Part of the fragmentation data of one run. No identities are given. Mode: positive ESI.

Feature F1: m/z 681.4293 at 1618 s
m/z 131.075 I 26.6
m/z 131.116 I 23.2
m/z 134.084 I 22.7
m/z 143.104 I 28.0
m/z 144.074 I 23.2
m/z 177.114 I 21.3
m/z 180.122 I 31.4
m/z 209.124 I 27.1
m/z 221.159 I 25.6
m/z 235.145 I 20.3
m/z 260.181 I 22.2
m/z 290.173 I 23.7
m/z 345.182 I 27.1
m/z 349.020 I 27.1
m/z 496.814 I 22.7
m/z 536.025 I 20.3
m/z 597.816 I 31.9
m/z 609.752 I 21.7
m/z 619.196 I 20.8
m/z 677.395 I 33.8
m/z 678.425 I 21.7
m/z 681.430 I 100.0

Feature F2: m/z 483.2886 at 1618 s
m/z 116.084 I 36.2
m/z 146.851 I 33.9
m/z 153.099 I 24.9
m/z 157.982 I 32.2
m/z 241.904 I 33.9
m/z 293.096 I 24.9
m/z 370.370 I 32.2
m/z 414.377 I 30.5
m/z 423.657 I 32.8
m/z 434.743 I 27.1
m/z 437.201 I 27.1
m/z 447.774 I 29.9
m/z 460.320 I 31.1
m/z 460.725 I 24.9
m/z 462.327 I 32.2
m/z 470.784 I 25.4
m/z 471.945 I 61.6
m/z 479.953 I 36.2
m/z 480.271 I 32.8
m/z 480.537 I 29.4
m/z 481.286 I 100.0
m/z 483.284 I 40.7

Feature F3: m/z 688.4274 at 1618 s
m/z 117.056 I 46.8
m/z 124.082 I 42.2
m/z 133.090 I 44.0
m/z 146.100 I 46.8
m/z 147.104 I 87.2
m/z 175.111 I 47.7
m/z 191.120 I 56.0
m/z 236.149 I 44.0
m/z 251.180 I 47.7
m/z 307.182 I 57.8
m/z 335.888 I 52.3
m/z 373.027 I 43.1
m/z 409.836 I 45.9
m/z 455.317 I 45.9
m/z 470.301 I 42.2
m/z 572.830 I 44.9
m/z 576.648 I 50.4
m/z 596.557 I 45.9
m/z 653.360 I 45.9
m/z 667.361 I 42.2
m/z 678.669 I 42.2
m/z 688.432 I 100.0

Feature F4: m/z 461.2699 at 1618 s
m/z 103.076 I 52.1
m/z 161.114 I 100.0
m/z 177.127 I 63.6
m/z 187.109 I 59.4
m/z 194.125 I 68.7
m/z 219.074 I 53.1
m/z 357.184 I 52.1
m/z 370.899 I 50.0
m/z 376.345 I 53.1
m/z 377.329 I 60.4
m/z 388.728 I 51.1
m/z 403.205 I 50.0
m/z 412.017 I 54.2
m/z 417.918 I 62.5
m/z 436.228 I 51.1
m/z 438.711 I 63.6
m/z 440.249 I 57.3
m/z 441.251 I 57.3
m/z 449.505 I 66.7
m/z 449.750 I 60.4
m/z 451.510 I 67.7
m/z 459.736 I 54.2

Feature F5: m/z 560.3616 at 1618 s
m/z 104.116 I 40.6
m/z 133.082 I 37.0
m/z 161.155 I 37.0
m/z 184.123 I 42.0
m/z 187.111 I 44.2
m/z 209.126 I 40.6
m/z 252.164 I 39.1
m/z 253.163 I 39.1
m/z 287.685 I 38.4
m/z 347.095 I 39.1
m/z 484.937 I 38.4
m/z 493.827 I 37.7
m/z 507.091 I 43.5
m/z 518.800 I 37.7
m/z 541.036 I 48.6
m/z 541.999 I 39.1
m/z 543.370 I 38.4
m/z 557.340 I 100.0
m/z 557.839 I 69.6
m/z 557.937 I 39.1
m/z 558.338 I 71.0
m/z 558.858 I 39.1

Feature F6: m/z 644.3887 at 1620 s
m/z 116.079 I 47.8
m/z 118.061 I 41.7
m/z 177.109 I 83.5
m/z 184.069 I 40.9
m/z 190.142 I 49.6
m/z 252.173 I 49.6
m/z 268.143 I 43.5
m/z 311.209 I 50.4
m/z 313.842 I 51.3
m/z 401.251 I 44.4
m/z 412.840 I 49.6
m/z 433.483 I 51.3
m/z 459.821 I 43.5
m/z 486.716 I 44.4
m/z 511.349 I 45.2
m/z 523.844 I 51.3
m/z 550.746 I 43.5
m/z 577.365 I 45.2
m/z 584.794 I 47.8
m/z 598.778 I 42.6
m/z 632.637 I 45.2
m/z 644.384 I 100.0

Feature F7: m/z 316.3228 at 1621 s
m/z 109.097 I 24.4
m/z 145.047 I 31.4
m/z 162.934 I 25.6
m/z 184.877 I 27.6
m/z 195.071 I 38.5
m/z 197.120 I 30.1
m/z 206.873 I 39.7
m/z 212.887 I 23.7
m/z 245.882 I 32.1
m/z 251.899 I 26.3
m/z 258.931 I 25.0
m/z 259.886 I 22.4
m/z 268.075 I 24.4
m/z 268.909 I 45.5
m/z 274.916 I 24.4
m/z 276.121 I 34.6
m/z 276.958 I 27.6
m/z 281.109 I 24.4
m/z 294.900 I 25.6
m/z 309.896 I 28.2
m/z 314.311 I 28.9
m/z 316.323 I 100.0

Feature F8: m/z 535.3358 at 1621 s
m/z 129.079 I 36.9
m/z 147.100 I 26.7
m/z 177.135 I 36.4
m/z 234.167 I 30.7
m/z 235.130 I 33.5
m/z 240.104 I 28.4
m/z 267.169 I 42.6
m/z 272.183 I 29.5
m/z 275.172 I 27.3
m/z 289.134 I 27.3
m/z 291.180 I 34.7
m/z 359.865 I 30.7
m/z 451.375 I 32.4
m/z 471.311 I 32.4
m/z 508.257 I 35.8
m/z 510.972 I 30.7
m/z 511.012 I 41.5
m/z 520.029 I 32.4
m/z 520.555 I 30.7
m/z 521.310 I 37.5
m/z 533.315 I 73.9
m/z 535.336 I 100.0

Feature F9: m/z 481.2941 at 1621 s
m/z 133.088 I 45.9
m/z 152.110 I 52.3
m/z 202.115 I 40.4
m/z 206.133 I 42.2
m/z 224.067 I 50.4
m/z 230.138 I 44.0
m/z 239.119 I 45.9
m/z 246.144 I 55.0
m/z 250.160 I 51.4
m/z 252.164 I 51.4
m/z 281.917 I 48.6
m/z 321.180 I 52.3
m/z 326.681 I 59.6
m/z 333.839 I 78.0
m/z 344.197 I 53.2
m/z 399.214 I 41.3
m/z 420.818 I 45.9
m/z 430.248 I 42.2
m/z 462.255 I 50.4
m/z 465.467 I 53.2
m/z 479.280 I 100.0
m/z 481.295 I 89.9

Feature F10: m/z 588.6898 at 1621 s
m/z 112.926 I 63.6
m/z 145.124 I 65.9
m/z 247.816 I 63.6
m/z 259.178 I 62.5
m/z 260.149 I 58.0
m/z 261.153 I 70.5
m/z 273.829 I 61.4
m/z 341.068 I 65.9
m/z 411.843 I 68.2
m/z 426.720 I 60.2
m/z 518.923 I 63.6
m/z 519.090 I 69.3
m/z 527.058 I 58.0
m/z 528.433 I 70.5
m/z 551.292 I 67.0
m/z 557.158 I 86.4
m/z 557.336 I 61.4
m/z 563.847 I 71.6
m/z 585.256 I 85.2
m/z 586.365 I 87.5
m/z 586.850 I 61.4
m/z 588.695 I 100.0

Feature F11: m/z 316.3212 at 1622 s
m/z 105.074 I 21.9
m/z 156.014 I 29.8
m/z 172.067 I 25.3
m/z 203.075 I 21.9
m/z 217.089 I 23.0
m/z 225.131 I 22.5
m/z 229.080 I 24.2
m/z 231.776 I 19.7
m/z 234.877 I 24.2
m/z 243.953 I 35.4
m/z 250.175 I 25.3
m/z 256.929 I 26.4
m/z 259.895 I 25.9
m/z 260.909 I 32.0
m/z 270.918 I 30.3
m/z 271.082 I 23.0
m/z 272.301 I 26.4
m/z 278.913 I 23.0
m/z 281.933 I 21.9
m/z 302.896 I 29.8
m/z 314.290 I 21.9
m/z 316.319 I 100.0

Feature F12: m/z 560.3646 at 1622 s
m/z 143.114 I 25.7
m/z 187.112 I 60.0
m/z 203.061 I 26.2
m/z 205.134 I 31.9
m/z 210.123 I 29.1
m/z 227.119 I 25.7
m/z 231.131 I 48.1
m/z 249.126 I 25.7
m/z 260.174 I 26.2
m/z 287.149 I 29.1
m/z 351.230 I 34.8
m/z 362.223 I 31.4
m/z 375.247 I 33.3
m/z 401.470 I 31.4
m/z 434.220 I 26.7
m/z 475.551 I 26.2
m/z 522.239 I 28.6
m/z 536.504 I 26.2
m/z 553.713 I 26.2
m/z 557.346 I 100.0
m/z 557.837 I 35.2
m/z 558.340 I 44.8

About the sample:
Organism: Mus musculus
Acquired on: maXis
Study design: Mass spectrometry of mouse samples from a maternal immune stimulation model of autism. Samples cover feces, intestine, cecum, brain and serum, plus plant feed and control runs.
Run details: material: serum
Title: Autism MIA mouse model 20140808
Keywords: proteomics
